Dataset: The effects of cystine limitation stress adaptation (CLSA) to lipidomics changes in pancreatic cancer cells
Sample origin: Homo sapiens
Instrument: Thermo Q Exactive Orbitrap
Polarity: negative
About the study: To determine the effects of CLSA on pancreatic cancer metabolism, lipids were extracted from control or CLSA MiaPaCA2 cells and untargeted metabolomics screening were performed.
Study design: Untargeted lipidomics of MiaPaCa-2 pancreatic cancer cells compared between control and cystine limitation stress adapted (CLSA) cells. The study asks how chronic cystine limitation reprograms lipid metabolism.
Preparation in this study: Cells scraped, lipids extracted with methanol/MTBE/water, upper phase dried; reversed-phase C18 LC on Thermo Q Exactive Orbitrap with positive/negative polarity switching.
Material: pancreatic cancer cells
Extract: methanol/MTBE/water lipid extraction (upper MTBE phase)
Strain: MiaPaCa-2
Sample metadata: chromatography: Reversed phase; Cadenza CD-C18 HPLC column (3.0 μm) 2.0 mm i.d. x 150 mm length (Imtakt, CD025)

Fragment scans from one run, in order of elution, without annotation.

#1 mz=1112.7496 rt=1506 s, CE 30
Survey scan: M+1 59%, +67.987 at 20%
112.9867 : 100, 113.0254 : 12
89.0251 : 11, 243.0486 : 9
101.0255 : 9, 674.6517 : 7
119.0361 : 4, 143.0361 : 3
836.7025 : 3, 560.1378 : 2
752.9288 : 2, 914.6422 : 2
330.0976 : 2, 1050.8081 : 2
161.0459 : 2, 141.0179 : 2
473.8993 : 2, 336.3819 : 2
290.2820 : 2, 86.9731 : 2
247.1038 : 2, 352.2848 : 2
379.7796 : 2, 105.1287 : 1

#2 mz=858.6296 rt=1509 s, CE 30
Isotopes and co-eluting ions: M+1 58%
152.9967 : 100, 353.3430 : 92
61.9883 : 55, 367.3589 : 50
78.9594 : 43, 69.0607 : 34
281.2489 : 31, 69.0627 : 20
489.3354 : 12, 267.2333 : 12
507.3484 : 10, 503.3510 : 7
774.1688 : 6, 359.7437 : 6
220.0206 : 6, 359.7213 : 6
409.4236 : 6, 765.6059 : 6
291.8822 : 5, 113.0364 : 5
139.8885 : 5, 60.9489 : 5

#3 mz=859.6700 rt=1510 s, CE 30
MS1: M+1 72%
61.9882 : 100, 152.9966 : 8
353.3425 : 5, 78.9594 : 5
281.2480 : 3, 255.2330 : 2
168.0437 : 2, 799.6752 : 2
367.3569 : 2, 267.2328 : 2
354.3456 : 2, 368.3625 : 2
228.1635 : 1, 313.0591 : 1
268.2365 : 1, 320.6650 : 1
467.9266 : 1, 505.2231 : 1
240.8983 : 1

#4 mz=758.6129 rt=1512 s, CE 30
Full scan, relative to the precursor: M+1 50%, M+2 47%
337.3115 : 100, 281.2487 : 37
309.2802 : 27, 438.2999 : 9
69.9072 : 4, 420.2892 : 3
69.9053 : 3, 255.2330 : 3
338.3143 : 2, 494.3603 : 2
716.6797 : 2, 244.8227 : 2
445.2470 : 2, 311.2964 : 1
60.0456 : 1, 258.0792 : 1
191.8114 : 1, 273.1320 : 1
140.0130 : 1, 200.1223 : 1

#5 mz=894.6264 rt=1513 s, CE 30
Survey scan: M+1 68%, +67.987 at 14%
281.2488 : 100, 365.3429 : 32
253.2176 : 7, 140.0128 : 4
196.0386 : 4, 393.3734 : 2
282.2513 : 2, 562.3881 : 1

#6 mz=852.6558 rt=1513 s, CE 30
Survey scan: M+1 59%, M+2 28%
281.2488 : 100, 391.3585 : 33
282.2520 : 3, 140.0130 : 3
335.2955 : 3, 584.3506 : 2
209.9259 : 2, 114.0494 : 2
138.9232 : 2

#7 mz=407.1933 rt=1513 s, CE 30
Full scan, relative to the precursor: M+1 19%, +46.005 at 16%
61.9882 : 100, 57.0344 : 96
87.0091 : 74, 346.4191 : 72
228.9879 : 71, 228.1111 : 68
99.0462 : 68, 166.0376 : 65
261.0126 : 64, 113.0622 : 61
135.9099 : 60, 178.2009 : 60
229.8792 : 60, 332.0012 : 60
120.8951 : 59, 180.8035 : 58
395.3149 : 56, 121.0825 : 55
145.0743 : 55

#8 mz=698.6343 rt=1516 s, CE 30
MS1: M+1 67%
408.3864 : 100, 366.3747 : 76
585.2855 : 68, 633.6163 : 65
211.0507 : 62, 152.1821 : 57

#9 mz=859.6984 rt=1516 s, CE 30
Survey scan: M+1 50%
799.6732 : 100, 168.0441 : 78
78.9594 : 49, 281.2485 : 12
61.9883 : 8, 255.2332 : 7
152.9965 : 6, 354.3463 : 4
353.3426 : 4, 800.6735 : 4
827.0849 : 3, 473.0269 : 3
349.0929 : 3, 76.9686 : 3
419.9451 : 3, 92.1305 : 3
386.4165 : 3, 128.8848 : 3
77.0190 : 3

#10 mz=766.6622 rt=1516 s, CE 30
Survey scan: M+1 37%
87.0094 : 100, 145.0515 : 74
144.9928 : 37, 127.0410 : 36
119.0360 : 24, 226.2856 : 5
461.4484 : 4, 167.8386 : 4
191.8895 : 4, 54.0104 : 3

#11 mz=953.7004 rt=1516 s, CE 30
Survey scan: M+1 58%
112.9867 : 100, 825.6902 : 9
168.0439 : 3, 513.7370 : 2
826.6948 : 2, 201.0584 : 2
349.0991 : 2, 169.1596 : 2
655.7762 : 2, 283.7917 : 2
499.2860 : 2, 227.8073 : 1
132.1237 : 1

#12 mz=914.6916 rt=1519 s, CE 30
281.2485 : 100, 279.2324 : 71
255.2328 : 60, 391.3598 : 31
253.2176 : 31, 365.3424 : 24
367.3591 : 23, 316.8291 : 21
641.8207 : 17, 455.8218 : 17
621.3967 : 17, 199.9800 : 16
315.3051 : 16, 168.0441 : 15
286.7634 : 15, 190.8931 : 15
87.0214 : 14, 119.8519 : 13

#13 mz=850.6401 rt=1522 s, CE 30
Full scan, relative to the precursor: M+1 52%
303.2333 : 100, 367.3586 : 62
259.2431 : 10, 140.0129 : 9
196.0386 : 7, 304.2370 : 5
368.3624 : 3, 78.9594 : 3
564.4050 : 3, 205.1964 : 2

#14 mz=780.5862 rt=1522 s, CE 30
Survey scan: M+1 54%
115.9218 : 100, 97.0669 : 52
158.9763 : 32, 101.0254 : 22
159.0671 : 10, 208.0146 : 6
73.0103 : 5, 83.9527 : 5
162.1805 : 5, 184.1042 : 5
221.2354 : 5, 127.8636 : 5

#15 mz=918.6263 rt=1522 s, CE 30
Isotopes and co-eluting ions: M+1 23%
303.2332 : 100, 367.3589 : 50
140.0128 : 5, 115.9822 : 3
595.1455 : 3, 79.8779 : 3
434.7414 : 3, 571.0997 : 3
304.2341 : 3, 594.2844 : 3
175.0435 : 3, 112.8690 : 3
271.2596 : 3, 215.0296 : 3

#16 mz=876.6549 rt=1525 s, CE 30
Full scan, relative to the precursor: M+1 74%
329.2490 : 100, 367.3584 : 96
285.2589 : 13, 140.0129 : 6
368.3622 : 6, 78.9595 : 4
646.2814 : 4, 861.5711 : 4
819.5854 : 4, 841.9706 : 4
374.6581 : 4, 744.2894 : 4
223.2847 : 4, 330.2532 : 3
755.9336 : 3, 196.0388 : 3
773.1899 : 3, 212.8550 : 3
277.9303 : 3, 131.1286 : 3
642.8920 : 3, 293.3134 : 3
61.9882 : 3, 247.8105 : 3
93.9675 : 3

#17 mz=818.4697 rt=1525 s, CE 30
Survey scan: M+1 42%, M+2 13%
71.0670 : 100, 597.1198 : 95
240.0790 : 90, 744.6154 : 87
369.2212 : 86, 64.0792 : 83
156.0681 : 82, 71.0653 : 81
133.1016 : 77, 185.8683 : 77
133.8459 : 75

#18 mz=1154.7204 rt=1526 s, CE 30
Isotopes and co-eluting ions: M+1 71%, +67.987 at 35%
112.9867 : 100, 101.0255 : 6
113.0254 : 5, 648.6329 : 5
814.6451 : 4, 89.0251 : 2
228.2381 : 2, 161.0468 : 2
119.0360 : 2, 179.0566 : 1
1004.0992 : 1, 965.4317 : 1
1001.5367 : 1, 831.1133 : 1
180.7988 : 1, 383.2326 : 1
968.1377 : 1, 322.2970 : 1
308.1544 : 1, 531.8765 : 1
395.9974 : 1

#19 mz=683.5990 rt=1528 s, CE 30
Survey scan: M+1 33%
61.9882 : 100, 541.9972 : 2
637.5151 : 2, 633.7261 : 2
243.8554 : 2, 395.0498 : 2
258.0623 : 2, 444.0193 : 2
227.0368 : 2, 262.1164 : 2
333.2238 : 2

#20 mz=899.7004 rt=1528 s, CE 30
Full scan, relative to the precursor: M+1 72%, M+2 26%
394.3785 : 100, 393.3745 : 82
152.9968 : 81, 281.2486 : 44
78.9594 : 43, 282.2523 : 36
530.3699 : 12, 529.3688 : 10
154.1905 : 9, 552.0278 : 9
383.8405 : 9, 739.3600 : 9
227.9720 : 9, 175.9577 : 9
347.6744 : 8, 407.0135 : 8
749.5552 : 8, 292.9568 : 8
104.8987 : 8, 103.9239 : 8
271.8456 : 8, 93.9428 : 7
119.9497 : 7

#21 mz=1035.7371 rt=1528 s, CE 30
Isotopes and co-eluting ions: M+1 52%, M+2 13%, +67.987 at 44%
227.8270 : 100, 613.6012 : 73
544.3942 : 67, 147.8909 : 65
539.4656 : 63, 478.9630 : 63
76.9977 : 61, 213.2681 : 60
902.9431 : 59, 239.8889 : 57
82.1062 : 55

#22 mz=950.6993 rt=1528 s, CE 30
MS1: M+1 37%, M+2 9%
112.9867 : 100, 68.9957 : 20
720.8439 : 2, 722.8671 : 2
332.8194 : 2, 287.2874 : 2
649.6003 : 2, 849.3793 : 2
143.0352 : 2, 303.0289 : 2
196.9035 : 1, 560.3863 : 1
319.1338 : 1

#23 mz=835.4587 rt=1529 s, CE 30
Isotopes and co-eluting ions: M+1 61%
61.9883 : 100, 328.8412 : 2
824.1365 : 2, 808.3166 : 2
181.9303 : 2, 693.4682 : 2
743.4453 : 2, 432.4334 : 2
135.8797 : 2, 255.2346 : 2
60.0234 : 2

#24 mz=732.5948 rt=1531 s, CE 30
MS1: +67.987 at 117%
311.2959 : 100, 283.2647 : 54
633.4333 : 16, 283.9290 : 16
203.8636 : 15, 234.2609 : 15
394.6642 : 15, 306.0436 : 15
141.8825 : 15, 252.8416 : 15
279.2158 : 14, 95.0530 : 14
278.3397 : 14, 274.6972 : 14
100.8690 : 13

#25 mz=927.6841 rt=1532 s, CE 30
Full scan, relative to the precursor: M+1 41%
112.9867 : 100, 799.6744 : 11
281.2487 : 6, 168.0440 : 4
253.2173 : 2, 89.0252 : 2
379.3585 : 2, 758.5482 : 1
142.1133 : 1, 327.7897 : 1
512.7059 : 1, 592.1762 : 1
108.9756 : 1

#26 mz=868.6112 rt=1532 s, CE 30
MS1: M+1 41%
281.2489 : 100, 339.3273 : 32
253.2174 : 29, 367.3583 : 8
282.2519 : 7, 305.2483 : 6
536.3706 : 3, 140.0129 : 3
497.7725 : 2, 97.0277 : 2
107.0172 : 2, 365.0902 : 2
257.8831 : 2, 112.9033 : 2

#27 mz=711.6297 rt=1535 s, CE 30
69.0351 : 100, 61.9882 : 65
69.0332 : 23, 164.1975 : 15
698.6272 : 14, 594.0239 : 14
642.5670 : 14, 387.9857 : 14
168.8423 : 13, 62.0257 : 13
534.4120 : 13, 338.7682 : 12

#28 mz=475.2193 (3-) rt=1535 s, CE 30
1324.2180 : 100, 454.7321 : 100
231.4470 : 99, 1003.0303 : 97
313.9414 : 88, 164.5642 : 87
384.0450 : 85, 157.5990 : 82
200.3944 : 82, 227.7302 : 82

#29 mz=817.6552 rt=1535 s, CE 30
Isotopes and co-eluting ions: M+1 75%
817.6549 : 100, 773.6645 : 13
182.0228 : 6, 203.0722 : 6
150.0333 : 5, 163.0409 : 1
204.0795 : 1, 573.8209 : 1
744.5440 : 1, 627.1107 : 1
340.2072 : 1, 587.8502 : 1
421.3329 : 1, 153.0205 : 1
716.0490 : 1

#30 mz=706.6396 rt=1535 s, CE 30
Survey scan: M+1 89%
404.3889 : 100, 502.3654 : 33
378.3750 : 32, 477.4114 : 27
312.1842 : 27, 348.6913 : 27
218.8698 : 26, 167.8486 : 26
247.1481 : 25, 93.9410 : 25

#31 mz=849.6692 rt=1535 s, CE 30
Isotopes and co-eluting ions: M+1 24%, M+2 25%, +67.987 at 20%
799.6733 : 100, 168.0441 : 95
78.9594 : 30, 227.9548 : 14
568.4431 : 9, 470.3596 : 8
823.0695 : 8, 655.0688 : 8
368.1310 : 8, 187.0410 : 8
495.8702 : 8, 140.0512 : 7
276.7297 : 7, 281.2852 : 7
88.9662 : 7

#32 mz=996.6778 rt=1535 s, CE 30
112.9867 : 100, 800.6776 : 9
476.9837 : 3, 113.9901 : 3
227.7859 : 3, 179.9474 : 3
486.9942 : 3, 869.6850 : 3
381.9526 : 3, 481.2079 : 2
491.0543 : 2, 741.2135 : 2
769.8577 : 2, 431.0379 : 2
203.2157 : 2, 608.0142 : 2
96.8789 : 2

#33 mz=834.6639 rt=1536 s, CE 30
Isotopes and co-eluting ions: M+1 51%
255.2332 : 100, 331.2645 : 8
227.7847 : 7, 756.1375 : 6
64.0956 : 4

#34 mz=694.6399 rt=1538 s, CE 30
388.4036 : 100, 120.1113 : 98
400.3119 : 86, 147.9514 : 85
382.0821 : 84, 83.0965 : 82
157.0655 : 81, 71.9841 : 78
64.9583 : 70

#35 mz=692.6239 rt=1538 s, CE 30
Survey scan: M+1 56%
392.3890 : 100, 646.6210 : 40
685.6442 : 34, 345.8907 : 33
607.0475 : 32, 367.3582 : 32
376.9979 : 27, 145.1631 : 27
139.0132 : 25, 199.9648 : 25

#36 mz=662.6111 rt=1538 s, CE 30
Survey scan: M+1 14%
544.6928 : 100, 229.9922 : 96
611.6508 : 94, 533.3412 : 91

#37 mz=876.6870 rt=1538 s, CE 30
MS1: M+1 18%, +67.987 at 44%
61.9882 : 100, 168.0436 : 2
799.6722 : 2, 208.9166 : 2
748.3198 : 2, 410.7311 : 2
298.9003 : 2, 683.8937 : 2
673.7617 : 2, 125.0644 : 1

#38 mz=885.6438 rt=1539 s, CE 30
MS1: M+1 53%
817.6553 : 100, 825.6901 : 51
168.0439 : 33, 818.6565 : 19
773.6652 : 6, 281.2495 : 5
78.9593 : 4, 98.9249 : 4
225.0954 : 3

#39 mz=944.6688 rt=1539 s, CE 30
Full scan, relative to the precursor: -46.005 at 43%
800.6826 : 100, 129.9768 : 66
168.0441 : 55, 78.9593 : 19
571.0144 : 18, 564.5028 : 18
168.9906 : 16, 406.1441 : 16
397.0862 : 15, 249.2802 : 15
129.0202 : 15, 428.7870 : 15
278.7358 : 15, 279.0696 : 14
103.9563 : 14, 272.2393 : 14
174.1800 : 14, 127.9481 : 13
151.8460 : 13, 277.9543 : 12

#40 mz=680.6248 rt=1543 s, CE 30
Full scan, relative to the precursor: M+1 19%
70.0143 : 100, 70.0160 : 39
64.9407 : 32, 335.0397 : 32

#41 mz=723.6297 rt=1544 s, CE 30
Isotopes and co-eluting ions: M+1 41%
61.9883 : 100, 520.5880 : 2
61.8974 : 2, 298.1040 : 2
133.0218 : 2, 53.9210 : 2
442.9962 : 2, 275.9411 : 2
69.9066 : 2

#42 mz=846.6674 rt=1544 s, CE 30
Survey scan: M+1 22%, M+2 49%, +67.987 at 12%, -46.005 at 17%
615.7372 : 100, 455.9000 : 94
551.6036 : 88, 770.8014 : 88
740.6594 : 83, 333.2558 : 79
422.6880 : 78

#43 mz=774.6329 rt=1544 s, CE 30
255.2333 : 100, 112.9866 : 59
339.3275 : 32, 68.9958 : 12
250.7320 : 9, 585.2029 : 9
417.4045 : 8, 84.9517 : 8
691.8502 : 8, 101.1096 : 8

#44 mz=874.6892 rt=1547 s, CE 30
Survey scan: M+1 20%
61.9883 : 100, 255.2333 : 25
152.9968 : 16, 368.3624 : 15
367.3592 : 12, 78.9594 : 9
369.3652 : 7, 281.2484 : 6
282.2526 : 5, 504.3555 : 1
154.0004 : 1, 505.3562 : 1
283.2549 : 1

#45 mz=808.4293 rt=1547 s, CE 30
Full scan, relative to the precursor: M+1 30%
279.9236 : 100, 726.4948 : 96
251.8497 : 86, 680.2945 : 84
590.9053 : 83, 115.9271 : 82
317.2158 : 80, 667.3504 : 80
265.9888 : 78, 199.0104 : 76
376.0028 : 75, 312.3880 : 73

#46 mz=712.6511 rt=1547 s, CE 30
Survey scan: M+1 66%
410.4009 : 100, 422.4008 : 97
267.2329 : 89, 367.3587 : 62
666.6412 : 35, 366.3734 : 17
61.9883 : 16, 408.3862 : 15
630.6255 : 12, 694.7922 : 10
605.1376 : 10, 142.0840 : 8
320.1209 : 8, 206.8546 : 8
76.9326 : 7, 50.0497 : 7

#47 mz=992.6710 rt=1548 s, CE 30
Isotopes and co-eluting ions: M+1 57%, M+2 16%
112.9867 : 100, 331.2656 : 2
832.6583 : 1, 393.3737 : 1
589.0675 : 1, 395.9192 : 1
482.4157 : 1, 112.9485 : 1

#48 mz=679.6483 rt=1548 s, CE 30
497.2882 : 100, 272.1306 : 96
175.9340 : 92, 83.0821 : 85
147.0548 : 83, 290.1933 : 79
309.1225 : 79, 254.3179 : 79
532.5883 : 79, 257.1030 : 76
74.8804 : 72

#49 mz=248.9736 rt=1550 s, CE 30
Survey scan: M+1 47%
248.9735 : 100, 112.9868 : 11
103.9213 : 2, 228.9900 : 1

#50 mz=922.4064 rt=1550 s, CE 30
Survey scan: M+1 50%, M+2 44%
115.9218 : 100, 158.9764 : 22
713.9053 : 3, 394.8299 : 3
486.8338 : 3, 172.9261 : 3
811.4756 : 3, 168.1252 : 3
328.2346 : 3, 131.0478 : 3
74.9393 : 3, 168.2018 : 3
110.9483 : 2

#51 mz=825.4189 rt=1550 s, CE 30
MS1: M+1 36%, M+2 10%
61.9882 : 100, 70.2485 : 2
